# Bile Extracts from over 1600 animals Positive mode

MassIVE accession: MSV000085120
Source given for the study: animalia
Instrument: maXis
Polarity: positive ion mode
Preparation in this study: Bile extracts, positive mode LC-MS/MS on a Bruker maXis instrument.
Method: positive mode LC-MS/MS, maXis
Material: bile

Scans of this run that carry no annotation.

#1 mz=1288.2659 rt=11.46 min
541.1204 ... 11% / 615.1365 ... 7% / 655.1308 ... 7% / 1151.1233 ... 8% / 1151.2871 ... 88% / 1152.2909 ... 98% / 1153.2866 ... 100% / 1154.2893 ... 54% / 1155.2811 ... 38% / 1156.2819 ... 13%.

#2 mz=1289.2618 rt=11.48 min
541.1266 ... 10% / 1151.2883 ... 82% / 1152.2893 ... 96% / 1153.2870 ... 100% / 1154.2919 ... 67% / 1155.2865 ... 37% / 1156.2789 ... 21% / 1157.2808 ... 10% / 1287.2661 ... 8% / 1289.2523 ... 9%.

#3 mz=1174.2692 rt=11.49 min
467.0982 ... 36% / 468.1033 ... 18% / 541.1198 ... 100% / 542.1175 ... 55% / 543.1239 ... 32% / 544.1038 ... 11% / 615.1394 ... 31% / 616.1429 ... 16% / 617.1278 ... 12% / 655.1339 ... 25%.

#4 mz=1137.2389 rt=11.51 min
167.0636 ... 5% / 225.0444 ... 2% / 239.0870 ... 2% / 299.0682 ... 2% / 358.0605 ... 3% / 418.9916 ... 2% / 430.1006 ... 3% / 861.1407 ... 4% / 1135.2170 ... 2% / 1137.2423 ... 100%.

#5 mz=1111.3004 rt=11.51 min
167.0575 ... 36% / 225.0447 ... 36% / 239.0954 ... 100% / 299.0618 ... 81% / 355.0705 ... 82% / 356.0704 ... 27% / 359.0305 ... 46% / 415.0443 ... 21% / 429.0905 ... 52% / 430.0905 ... 22%.

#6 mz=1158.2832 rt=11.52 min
1153.2881 ... 50% / 1154.0862 ... 7% / 1154.2871 ... 92% / 1155.2871 ... 100% / 1156.2865 ... 61% / 1158.2838 ... 13%.

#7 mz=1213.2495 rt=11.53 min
467.1049 ... 13% / 541.1242 ... 50% / 615.1028 ... 9% / 615.1462 ... 19% / 655.0662 ... 7% / 655.1434 ... 16% / 1151.3071 ... 37% / 1152.2446 ... 10% / 1211.2578 ... 34% / 1213.2466 ... 100%.

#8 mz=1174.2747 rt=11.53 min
467.0999 ... 24% / 468.1042 ... 18% / 541.1215 ... 100% / 542.1242 ... 49% / 543.1163 ... 33% / 615.1432 ... 26% / 616.1492 ... 14% / 617.1403 ... 13% / 655.1454 ... 17% / 656.1334 ... 15%.

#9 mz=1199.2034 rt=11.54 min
135.0218 ... 6% / 373.0880 ... 6% / 778.8325 ... 18% / 1195.2686 ... 6% / 1196.2609 ... 14% / 1196.3140 ... 14% / 1197.0918 ... 12% / 1197.2000 ... 37% / 1197.2725 ... 24% / 1199.2023 ... 100%.

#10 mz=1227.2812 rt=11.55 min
541.1256 ... 52% / 542.1210 ... 71% / 543.1125 ... 100% / 544.1166 ... 65% / 545.1214 ... 57% / 617.1335 ... 48% / 1154.2766 ... 49% / 1155.2916 ... 99% / 1156.2811 ... 77% / 1227.2787 ... 99%.

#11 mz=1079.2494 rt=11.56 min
167.0584 ... 3% / 226.9528 ... 6% / 239.0957 ... 2% / 240.0938 ... 4% / 302.0466 ... 2% / 552.0300 ... 3% / 613.9578 ... 3% / 1077.0989 ... 4% / 1077.2467 ... 28% / 1079.2482 ... 100%.

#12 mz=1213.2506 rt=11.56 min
467.0965 ... 11% / 541.1165 ... 37% / 581.1196 ... 7% / 615.1333 ... 11% / 655.1270 ... 8% / 729.1584 ... 8% / 1151.2764 ... 26% / 1153.2893 ... 7% / 1211.2582 ... 53% / 1213.2451 ... 100%.

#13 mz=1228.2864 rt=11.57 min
541.1226 ... 22% / 543.1211 ... 33% / 544.1224 ... 16% / 618.1306 ... 13% / 659.1347 ... 16% / 1155.2944 ... 20% / 1156.2822 ... 29% / 1157.2554 ... 19% / 1157.3287 ... 13% / 1228.2860 ... 100%.

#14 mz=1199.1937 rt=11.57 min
167.0591 ... 7% / 358.0840 ... 9% / 1150.2325 ... 6% / 1195.2889 ... 7% / 1195.3690 ... 7% / 1196.2124 ... 6% / 1196.3132 ... 14% / 1197.2051 ... 46% / 1197.3359 ... 25% / 1199.1971 ... 100%.

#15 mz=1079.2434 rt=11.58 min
149.0452 ... 3% / 226.9480 ... 4% / 239.0880 ... 4% / 294.9398 ... 2% / 989.1914 ... 3% / 1075.2659 ... 3% / 1077.0261 ... 2% / 1077.0931 ... 3% / 1077.2375 ... 35% / 1079.2440 ... 100%.

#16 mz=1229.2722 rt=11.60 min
469.0998 ... 11% / 541.1119 ... 11% / 542.1193 ... 9% / 543.1149 ... 9% / 617.1472 ... 9% / 1156.2943 ... 10% / 1157.2771 ... 10% / 1226.2637 ... 11% / 1227.2808 ... 77% / 1229.2809 ... 100%.

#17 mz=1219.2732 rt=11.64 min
467.0972 ... 36% / 541.1177 ... 100% / 542.1216 ... 43% / 543.1161 ... 32% / 615.1429 ... 35% / 655.1295 ... 42% / 1151.2920 ... 37% / 1152.2759 ... 37% / 1153.2856 ... 39% / 1154.2856 ... 24%.

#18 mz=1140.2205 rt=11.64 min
445.1157 ... 2% / 1137.0656 ... 4% / 1137.2308 ... 37% / 1138.2350 ... 50% / 1140.2229 ... 100%.

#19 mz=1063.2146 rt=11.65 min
299.0000 ... 5% / 300.0738 ... 6% / 355.0566 ... 14% / 374.0990 ... 6% / 431.0977 ... 9% / 1059.2098 ... 6% / 1061.0718 ... 7% / 1061.2091 ... 22% / 1061.2797 ... 18% / 1063.2190 ... 100%.

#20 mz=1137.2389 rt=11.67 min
167.0520 ... 5% / 225.0462 ... 5% / 239.0951 ... 10% / 355.0816 ... 7% / 371.1095 ... 5% / 742.9853 ... 5% / 905.0815 ... 6% / 1134.3224 ... 5% / 1135.2845 ... 5% / 1137.2439 ... 100%.

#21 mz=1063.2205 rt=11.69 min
158.9765 ... 4% / 239.0925 ... 10% / 299.0617 ... 5% / 302.0463 ... 4% / 355.0715 ... 6% / 356.0812 ... 4% / 379.9033 ... 4% / 1061.1589 ... 11% / 1061.2484 ... 19% / 1063.2229 ... 100%.

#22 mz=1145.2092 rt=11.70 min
299.0634 ... 10% / 355.0667 ... 25% / 356.0703 ... 9% / 371.1000 ... 14% / 429.0868 ... 15% / 1140.2161 ... 32% / 1141.2163 ... 92% / 1142.2159 ... 100% / 1143.2144 ... 88% / 1145.2051 ... 16%.

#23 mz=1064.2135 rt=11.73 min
149.0504 ... 5% / 167.0548 ... 9% / 239.1038 ... 9% / 240.1012 ... 10% / 555.9747 ... 5% / 760.0308 ... 4% / 1061.2323 ... 12% / 1062.1188 ... 4% / 1062.2500 ... 19% / 1064.2122 ... 100%.

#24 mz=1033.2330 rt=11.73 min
149.0696 ... 9% / 355.0399 ... 9% / 359.0345 ... 12% / 371.0935 ... 9% / 372.1010 ... 9% / 447.1062 ... 9% / 1031.2407 ... 100% / 1031.6984 ... 10% / 1033.2323 ... 98%.

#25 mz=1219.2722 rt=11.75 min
467.0957 ... 40% / 541.1213 ... 100% / 542.1193 ... 41% / 543.1199 ... 33% / 615.1439 ... 33% / 655.1362 ... 34% / 1151.2776 ... 32% / 1152.2860 ... 36% / 1153.2894 ... 48% / 1154.2765 ... 25%.

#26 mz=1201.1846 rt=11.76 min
114.0958 ... 4% / 225.0363 ... 6% / 429.0839 ... 5% / 1196.3383 ... 4% / 1197.1914 ... 17% / 1197.3217 ... 11% / 1198.2018 ... 21% / 1198.3275 ... 9% / 1199.1917 ... 100% / 1201.1819 ... 93%.

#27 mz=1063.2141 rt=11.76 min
167.0547 ... 7% / 225.0370 ... 8% / 226.9518 ... 9% / 239.0978 ... 14% / 240.0828 ... 6% / 356.0532 ... 8% / 1060.2863 ... 7% / 1061.1831 ... 9% / 1061.2386 ... 16% / 1063.2113 ... 100%.

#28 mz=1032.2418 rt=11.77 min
223.0723 ... 10% / 355.0630 ... 20% / 356.0432 ... 11% / 356.0726 ... 10% / 361.0220 ... 8% / 371.1042 ... 10% / 417.0234 ... 8% / 420.9906 ... 8% / 1029.3341 ... 9% / 1032.2460 ... 100%.

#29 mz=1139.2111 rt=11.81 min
135.0226 ... 2% / 226.9514 ... 4% / 239.0919 ... 4% / 240.0944 ... 3% / 1049.1343 ... 2% / 1136.2151 ... 3% / 1136.9946 ... 3% / 1137.0712 ... 6% / 1137.2255 ... 36% / 1139.2108 ... 100%.

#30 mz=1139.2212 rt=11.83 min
313.1053 ... 2% / 362.9320 ... 2% / 430.9099 ... 3% / 479.0158 ... 3% / 498.9005 ... 4% / 1000.1462 ... 3% / 1137.1438 ... 9% / 1137.2373 ... 28% / 1137.4161 ... 3% / 1139.2198 ... 100%.

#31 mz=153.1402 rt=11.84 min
96.0767 ... 10% / 111.0956 ... 7% / 122.0951 ... 4% / 125.1095 ... 15% / 153.1381 ... 100%.

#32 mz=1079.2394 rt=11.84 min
226.9486 ... 15% / 240.1004 ... 5% / 359.0279 ... 7% / 418.9957 ... 5% / 431.0886 ... 5% / 1076.2063 ... 9% / 1076.2880 ... 7% / 1077.0380 ... 5% / 1077.2384 ... 49% / 1079.2520 ... 100%.

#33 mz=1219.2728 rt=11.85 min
541.1201 ... 100% / 542.1161 ... 34% / 615.1361 ... 29% / 655.1301 ... 28% / 1152.2964 ... 30% / 1153.2845 ... 43% / 1154.2831 ... 26% / 1215.2372 ... 39% / 1216.2426 ... 39% / 1217.2378 ... 29%.

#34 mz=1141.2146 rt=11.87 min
226.9535 ... 7% / 355.0678 ... 10% / 359.0249 ... 6% / 371.1035 ... 7% / 373.0912 ... 6% / 1137.2512 ... 16% / 1138.2371 ... 36% / 1139.0287 ... 10% / 1139.2356 ... 100% / 1141.2076 ... 82%.

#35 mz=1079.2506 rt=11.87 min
158.9629 ... 6% / 226.9545 ... 11% / 227.9574 ... 6% / 240.0576 ... 6% / 294.9276 ... 7% / 301.0587 ... 6% / 1076.3455 ... 8% / 1077.0939 ... 11% / 1077.2606 ... 69% / 1079.2522 ... 100%.

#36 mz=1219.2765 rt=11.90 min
467.1067 ... 33% / 541.1205 ... 100% / 542.1212 ... 48% / 1151.2854 ... 31% / 1152.2968 ... 43% / 1153.2592 ... 39% / 1153.2946 ... 43% / 1215.2386 ... 60% / 1216.2502 ... 67% / 1217.2505 ... 58%.

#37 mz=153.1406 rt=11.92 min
96.0862 ... 8% / 98.0632 ... 5% / 98.0854 ... 11% / 123.0948 ... 4% / 125.1052 ... 7% / 137.1043 ... 4% / 153.1412 ... 100%.

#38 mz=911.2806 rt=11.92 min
158.9676 ... 11% / 226.9484 ... 12% / 227.0382 ... 9% / 237.0182 ... 11% / 237.0814 ... 81% / 238.0837 ... 39% / 239.0818 ... 30% / 357.0605 ... 11% / 362.9313 ... 12% / 911.2722 ... 100%.

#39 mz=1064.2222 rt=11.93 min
132.0975 ... 8% / 225.0476 ... 7% / 225.8844 ... 7% / 226.9492 ... 11% / 239.0974 ... 16% / 270.9669 ... 7% / 430.9200 ... 9% / 1061.2661 ... 12% / 1062.2339 ... 19% / 1064.2194 ... 100%.

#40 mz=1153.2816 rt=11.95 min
226.9541 ... 7% / 355.0717 ... 7% / 357.0694 ... 8% / 359.0306 ... 5% / 371.0927 ... 5% / 373.0856 ... 5% / 773.0883 ... 4% / 1151.0140 ... 5% / 1151.2914 ... 69% / 1153.2885 ... 100%.

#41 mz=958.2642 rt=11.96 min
158.9700 ... 7% / 223.0606 ... 7% / 226.9558 ... 17% / 237.0363 ... 19% / 237.0792 ... 100% / 238.0824 ... 53% / 239.0802 ... 42% / 240.0769 ... 9% / 241.0760 ... 9% / 958.2641 ... 78%.

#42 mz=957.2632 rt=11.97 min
181.0708 ... 5% / 237.0785 ... 100% / 238.0802 ... 37% / 239.0780 ... 35% / 240.0791 ... 7% / 312.0982 ... 5% / 957.2589 ... 63%.

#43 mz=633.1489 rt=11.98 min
156.9759 ... 6% / 158.9324 ... 11% / 158.9635 ... 64% / 159.9704 ... 5% / 226.9506 ... 100% / 227.9571 ... 9% / 282.2614 ... 4% / 362.9893 ... 7% / 392.9758 ... 4% / 633.1449 ... 27%.

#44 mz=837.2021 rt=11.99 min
167.0560 ... 6% / 226.9515 ... 13% / 239.0944 ... 9% / 240.0964 ... 5% / 299.0612 ... 14% / 300.0629 ... 6% / 355.0710 ... 9% / 356.0708 ... 8% / 357.0628 ... 7% / 837.2006 ... 100%.

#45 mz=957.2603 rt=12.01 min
163.0624 ... 8% / 183.0777 ... 7% / 226.9563 ... 22% / 237.0273 ... 15% / 237.0792 ... 62% / 238.0790 ... 31% / 239.0772 ... 21% / 240.0841 ... 14% / 311.0806 ... 6% / 957.2668 ... 100%.

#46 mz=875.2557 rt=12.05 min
167.0553 ... 34% / 225.0483 ... 15% / 239.0942 ... 52% / 299.0595 ... 69% / 300.0574 ... 16% / 355.0690 ... 100% / 356.0677 ... 35% / 357.0665 ... 17% / 359.0274 ... 22% / 373.0798 ... 15%.

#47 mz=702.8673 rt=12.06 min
158.9671 ... 19% / 226.9526 ... 100% / 227.9576 ... 6% / 294.9415 ... 9% / 362.9215 ... 11%.

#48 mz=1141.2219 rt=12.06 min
226.9589 ... 15% / 362.9270 ... 7% / 430.9156 ... 12% / 1004.2742 ... 6% / 1136.2184 ... 6% / 1137.2305 ... 23% / 1138.1254 ... 11% / 1138.2280 ... 24% / 1139.2228 ... 100% / 1141.2159 ... 77%.

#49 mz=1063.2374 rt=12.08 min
226.9520 ... 14% / 356.0669 ... 5% / 357.0527 ... 6% / 358.0762 ... 5% / 360.8788 ... 4% / 371.1049 ... 6% / 447.9081 ... 8% / 1061.0002 ... 5% / 1061.2413 ... 91% / 1063.2292 ... 100%.

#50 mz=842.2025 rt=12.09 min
158.9641 ... 6% / 226.9528 ... 26% / 362.9232 ... 6% / 838.0632 ... 4% / 838.2008 ... 55% / 839.1967 ... 100% / 840.1976 ... 80% / 842.1981 ... 26%.

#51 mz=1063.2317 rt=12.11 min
226.9525 ... 11% / 243.9467 ... 6% / 352.8968 ... 11% / 355.0701 ... 11% / 359.0219 ... 5% / 430.9015 ... 8% / 837.1775 ... 5% / 1061.0579 ... 9% / 1061.2285 ... 96% / 1063.2195 ... 100%.

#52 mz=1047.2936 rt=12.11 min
226.9458 ... 11% / 294.9341 ... 5% / 299.0576 ... 6% / 430.9140 ... 6% / 1045.2927 ... 100% / 1047.2959 ... 94%.

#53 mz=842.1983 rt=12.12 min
158.9671 ... 6% / 226.9514 ... 37% / 362.9208 ... 7% / 838.1937 ... 53% / 839.0789 ... 11% / 839.1896 ... 100% / 840.1978 ... 78% / 842.1910 ... 19%.

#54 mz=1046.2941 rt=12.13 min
158.9657 ... 3% / 226.9498 ... 12% / 299.0582 ... 4% / 355.0641 ... 3% / 356.0657 ... 5% / 357.0596 ... 3% / 362.9327 ... 4% / 371.0936 ... 4% / 430.9079 ... 4% / 1046.3011 ... 100%.

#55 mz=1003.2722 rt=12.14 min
158.9662 ... 6% / 226.9539 ... 41% / 294.9434 ... 9% / 362.9165 ... 10% / 430.9038 ... 9% / 1000.9965 ... 5% / 1001.0938 ... 6% / 1001.1527 ... 19% / 1001.2700 ... 89% / 1003.2751 ... 100%.

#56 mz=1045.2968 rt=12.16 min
158.9613 ... 3% / 226.9513 ... 10% / 294.9405 ... 2% / 355.0779 ... 3% / 356.0760 ... 2% / 362.9273 ... 5% / 430.9118 ... 4% / 498.8954 ... 2% / 634.8773 ... 2% / 1045.2976 ... 100%.

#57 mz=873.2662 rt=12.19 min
158.9656 ... 15% / 200.9511 ... 12% / 226.9187 ... 15% / 226.9521 ... 100% / 270.9765 ... 10% / 294.9297 ... 10% / 336.9234 ... 9% / 362.9204 ... 26% / 430.9109 ... 19% / 498.8864 ... 7%.

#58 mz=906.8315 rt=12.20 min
158.9653 ... 12% / 226.9526 ... 100% / 294.9373 ... 16% / 362.9263 ... 40% / 430.9120 ... 31% / 498.9027 ... 12% / 837.1778 ... 6% / 837.2114 ... 7% / 838.1860 ... 6% / 839.2026 ... 6%.

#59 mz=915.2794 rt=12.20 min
101.0722 ... 100% / 158.9660 ... 16% / 200.9550 ... 9% / 226.9133 ... 8% / 226.9532 ... 79% / 243.9417 ... 10% / 362.9341 ... 13% / 430.9123 ... 16% / 913.2166 ... 9% / 913.2769 ... 9%.

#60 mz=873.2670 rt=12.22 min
158.9636 ... 20% / 226.9509 ... 100% / 227.9564 ... 6% / 362.9269 ... 29% / 430.9033 ... 19% / 431.9090 ... 5% / 498.9013 ... 9% / 566.8879 ... 12% / 634.8729 ... 5% / 702.8588 ... 7%.
